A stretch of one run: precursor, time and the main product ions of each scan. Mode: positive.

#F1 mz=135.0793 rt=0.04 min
mass = [84.0319, 93.0447, 94.0526, 95.0610, 135.0795]
h = [11, 100, 73, 5, 56]

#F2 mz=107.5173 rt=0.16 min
mass = [67.0547, 67.9352, 77.0020, 85.0069, 86.0065, 88.0042, 95.0117, 97.0096]
h = [6, 26, 5, 6, 100, 8, 14, 11]

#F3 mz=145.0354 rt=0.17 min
mass = [62.9295, 84.9598, 97.0087, 102.9703, 118.9675, 119.9758, 121.9663, 122.0194, 123.9661]
h = [4, 26, 8, 7, 15, 4, 34, 100, 13]

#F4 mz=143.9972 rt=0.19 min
mass = [72.9374, 84.9598, 97.0076, 102.9703, 113.9637, 114.9653, 116.9721, 117.9800, 118.9677, 120.0238, 120.9809, 121.9663, 122.0194]
h = [5, 82, 6, 22, 5, 5, 23, 6, 5, 7, 11, 35, 100]

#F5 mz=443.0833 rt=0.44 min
mass = [152.0567, 159.0276, 174.0386, 175.0018, 175.1191, 307.0430, 308.0458, 309.0418]
h = [16, 4, 4, 56, 7, 100, 16, 8]

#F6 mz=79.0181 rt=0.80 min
mass = [56.9653, 67.5102, 76.5154]
h = [100, 20, 18]

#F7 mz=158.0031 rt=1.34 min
mass = [55.9349, 72.9374, 88.9685, 90.9477, 97.0077, 106.9921, 113.9639, 125.0028, 125.9613, 128.9510, 131.9745, 135.9457, 146.9615, 153.9560]
h = [27, 8, 9, 10, 35, 35, 22, 100, 9, 37, 14, 19, 30, 16]

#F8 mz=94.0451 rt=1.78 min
mass = [56.9653, 71.0294, 71.0733, 72.0281, 80.0345, 84.0159, 91.0020]
h = [8, 100, 6, 16, 32, 6, 5]

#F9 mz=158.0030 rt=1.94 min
mass = [55.9349, 72.9374, 88.9684, 90.9476, 97.0076, 106.9920, 113.9637, 125.0027, 125.9612, 128.9509, 131.9743, 135.9457, 146.9614, 153.9560]
h = [27, 8, 9, 9, 38, 32, 12, 100, 10, 34, 7, 16, 27, 14]

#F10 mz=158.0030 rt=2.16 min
mass = [55.9349, 72.9374, 88.9685, 90.9478, 97.0077, 106.9921, 113.9639, 125.0028, 125.9613, 128.9510, 131.9744, 135.9457, 146.9615, 153.9561]
h = [24, 6, 7, 7, 39, 34, 12, 100, 9, 31, 9, 15, 25, 14]

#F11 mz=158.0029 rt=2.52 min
mass = [55.9349, 72.9374, 88.9684, 90.9477, 97.0077, 106.9921, 113.9638, 125.0027, 125.9612, 128.9510, 131.9745, 135.9456, 146.9616, 153.9560]
h = [27, 7, 7, 8, 39, 33, 7, 100, 8, 31, 5, 15, 25, 11]

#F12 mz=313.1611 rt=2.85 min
mass = [80.0941, 106.9239, 170.0290, 226.0924, 238.0866, 254.1329, 269.1320, 286.1573, 313.1606]
h = [4, 4, 18, 18, 33, 6, 8, 18, 100]

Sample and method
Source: Mus musculus
Mass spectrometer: Q-Exactive
Preparation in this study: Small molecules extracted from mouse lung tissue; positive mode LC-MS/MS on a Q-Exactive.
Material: lung tissue
Medium: high-fat diet
Genotype: LDLR knockout
Method: positive mode LC-MS/MS, Q-Exactive
Dataset: Mouse Lung Tissue Extract
